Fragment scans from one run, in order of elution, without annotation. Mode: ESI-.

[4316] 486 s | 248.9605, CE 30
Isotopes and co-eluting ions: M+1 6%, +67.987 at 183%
strong (>30%): 112.9855
medium (5-30%): 173.4827 173.4908

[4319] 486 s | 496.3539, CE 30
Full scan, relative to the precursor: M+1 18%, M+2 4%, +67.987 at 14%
strong (>30%): 496.3570
weak (<5%): 96.9601 98.9558 98.9640 377.1657 409.0805 409.1081 429.3424

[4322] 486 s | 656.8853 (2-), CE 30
strong (>30%): 112.9855 173.4867 180.9731 248.9605 316.9481
medium (5-30%): 147.7159 406.0711 438.2583 526.1728 1169.8517
weak (<5%): 77.0156 84.3452 107.3585 159.3136 163.7008 165.5822 206.6542 269.9702 348.7637 384.9362 1029.4268 1081.9027 1137.8545 1187.9935

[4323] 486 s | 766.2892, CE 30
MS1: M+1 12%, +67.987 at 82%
strong (>30%): 494.3390
medium (5-30%): 493.3368 562.3249
weak (<5%): 276.1623

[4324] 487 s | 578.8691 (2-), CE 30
strong (>30%): 102.9566 238.9318 306.9195 493.3352
medium (5-30%): 88.6981 105.9783 107.8338 110.1523 112.9856 114.3947 118.6184 119.6287 129.2671 169.0592 170.9446 173.4912 248.9607 259.5415 440.5928 962.1887

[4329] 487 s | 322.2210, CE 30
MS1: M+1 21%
strong (>30%): 148.8315 148.8481 267.2153 295.2103
medium (5-30%): 93.0985 99.9981

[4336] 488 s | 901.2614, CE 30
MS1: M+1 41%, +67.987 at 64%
strong (>30%): 493.3359 561.3242
medium (5-30%): 112.9854 335.7563 354.3837 382.3461 493.3734 767.7009
weak (<5%): 296.7646 343.9655 350.8636 352.1773 414.2527 420.4155 577.4989

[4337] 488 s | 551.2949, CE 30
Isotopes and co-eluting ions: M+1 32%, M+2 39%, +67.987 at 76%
strong (>30%): 493.3359
medium (5-30%): 551.2945
weak (<5%): 96.9599

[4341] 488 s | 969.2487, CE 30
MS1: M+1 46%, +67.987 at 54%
strong (>30%): 493.3362 561.3223
medium (5-30%): 76.0935 79.9575 103.9944 112.9854 137.9135 172.0681 395.9070 449.8886 518.9648 565.6542

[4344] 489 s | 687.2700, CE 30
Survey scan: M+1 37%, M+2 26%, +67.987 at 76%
strong (>30%): 493.3359 551.2947
medium (5-30%): 244.0069 251.2593 539.9789 678.1828
weak (<5%): 97.9689 378.2774

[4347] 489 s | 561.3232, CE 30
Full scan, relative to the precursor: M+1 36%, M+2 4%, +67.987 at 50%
strong (>30%): 493.3358

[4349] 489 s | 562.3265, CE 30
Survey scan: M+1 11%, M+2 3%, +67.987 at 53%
strong (>30%): 494.3388

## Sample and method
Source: Helicoverpa armigera
Acquired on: Thermo Fusion Tribrid Orbitrap
Sample: method: negative mode; time: late response (48 h); material: whole larvae; treatment: artificial diet (control); medium: artificial diet; chromatography: Reversed phase; ACQUITY UPLC HSS T3 (100 x 2.1mm,1.8um)
Dataset: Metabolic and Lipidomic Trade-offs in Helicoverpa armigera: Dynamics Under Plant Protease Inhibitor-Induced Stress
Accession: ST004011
